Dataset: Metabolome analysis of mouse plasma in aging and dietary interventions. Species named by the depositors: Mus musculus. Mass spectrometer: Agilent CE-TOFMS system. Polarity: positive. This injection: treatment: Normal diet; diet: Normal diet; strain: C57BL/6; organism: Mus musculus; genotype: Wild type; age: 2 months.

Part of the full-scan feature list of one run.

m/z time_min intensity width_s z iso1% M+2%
65.258 6.15 8.5e4 38 - - -
65.429 6.18 3.7e4 11 - - -
167.019 6.21 2.1e4 7 - - -
173.061 6.25 6.9e4 7 - - -
122.926 6.25 5.4e4 3 - - -
206.890 6.25 1.7e4 3 - - -
659.985 6.28 1.3e4 8 - - -
65.073 6.29 2.3e6 97 - - -
66.160 6.44 1.3e4 18 - - -
65.323 6.49 6.0e4 18 - - -
65.397 6.55 3.8e4 11 - - -
65.327 6.61 6.1e4 7 - - -
87.091 6.71 6.7e5 5 1 5 -
65.073 6.74 2.3e6 97 - - -
65.367 6.77 4.7e4 7 - - -
65.451 6.85 3.6e4 7 - - -
65.323 6.88 6.1e4 16 - - -
65.397 6.90 3.7e4 4 - - -
65.653 6.92 1.9e4 7 - - -
65.351 6.96 4.6e4 6 - - -
66.160 7.01 1.3e4 19 - - -
65.639 7.08 1.9e4 5 - - -
65.073 7.09 2.3e6 97 - - -
167.019 7.12 2.0e4 85 - - -
65.285 7.19 6.7e4 59 - - -
65.323 7.22 6.1e4 14 - - -
135.102 7.25 1.9e4 95 - - -
65.757 7.25 1.4e4 5 - - -
65.327 7.32 6.1e4 19 - - -
149.007 7.34 2.7e4 76 - - -
65.323 7.41 6.0e4 19 - - -
65.429 7.42 3.7e4 12 - - -
65.073 7.44 2.3e6 97 - - -
65.367 7.50 4.7e4 4 - - -
65.285 7.58 6.6e4 20 - - -
65.429 7.64 3.7e4 7 - - -
65.073 7.70 2.3e6 97 - - -
65.743 7.70 1.5e4 9 - - -
65.327 7.76 6.0e4 21 - - -
65.073 7.77 2.3e6 97 - - -
66.160 7.78 1.4e4 14 - - -
65.430 7.84 3.7e4 6 - - -
134.997 7.86 4.6e4 3 - - -
162.990 7.86 3.3e4 3 - - -
219.054 7.86 2.5e4 3 - - -
84.962 7.86 2.1e4 3 - - -
90.978 7.92 3.8e5 11 1 1 -
226.956 7.92 2.3e5 13 1 3 -
158.967 7.92 2.0e5 18 1 2 -
64.019 7.92 9.0e4 11 - - -
294.938 7.92 7.7e4 15 - - -
362.927 7.92 7.2e4 11 1 6 2
87.042 7.92 7.2e4 14 - - -
430.913 7.92 6.9e4 11 1 7 3
566.891 7.92 4.5e4 9 1 10 -
498.902 7.92 4.2e4 9 1 9 -
634.883 7.92 3.5e4 8 - - -
702.869 7.92 3.3e4 6 - - -
770.861 7.92 2.2e4 7 1 14 4
838.846 7.92 2.1e4 7 1 14 -
600.889 7.92 1.7e4 5 1 10 -
906.827 7.92 1.6e4 6 - - -
974.816 7.92 1.5e4 5 1 19 -
668.880 7.92 1.3e4 4 - - -
55.016 7.94 1.1e6 11 1 1 -
73.028 7.94 3.1e5 11 1 2 -
59.011 7.94 1.2e5 12 - - -
68.996 7.94 7.1e4 26 - - -
65.421 8.21 2.5e4 5 - - -
157.084 8.22 9.6e4 49 - - -
65.397 8.51 3.5e4 10 - - -
65.514 8.52 3.3e4 11 - - -
149.011 8.56 3.7e4 3 1 4 -
167.023 8.56 2.7e4 6 - - -
65.367 8.60 4.6e4 7 - - -
65.323 8.64 5.9e4 16 - - -
101.012 8.69 1.6e4 5 - - -
151.045 8.70 1.2e5 3 1 17 17
133.035 8.70 1.2e5 3 1 16 13
165.063 8.70 4.8e4 3 - - -
167.024 8.70 2.0e4 13 1 5 -
65.477 8.72 3.0e4 4 - - -
149.011 8.72 2.8e4 7 - - -
65.658 8.81 2.0e4 12 - - -
167.019 8.89 2.2e4 6 - - -
66.160 8.89 1.3e4 12 - - -
65.367 9.01 4.6e4 10 - - -
149.011 9.02 3.4e4 11 1 4 -
65.429 9.08 3.6e4 5 - - -
65.696 9.08 1.6e4 3 - - -
65.323 9.12 6.1e4 12 - - -
149.007 9.17 2.2e4 11 - - -
65.397 9.21 3.8e4 7 - - -
149.011 9.28 3.3e4 4 1 4 -
65.476 9.31 3.5e4 7 - - -
65.327 9.35 6.0e4 13 - - -
149.007 9.44 2.5e4 10 - - -
65.327 9.48 6.1e4 11 - - -
149.011 9.51 2.5e4 7 - - -
167.019 9.52 2.0e4 26 - - -
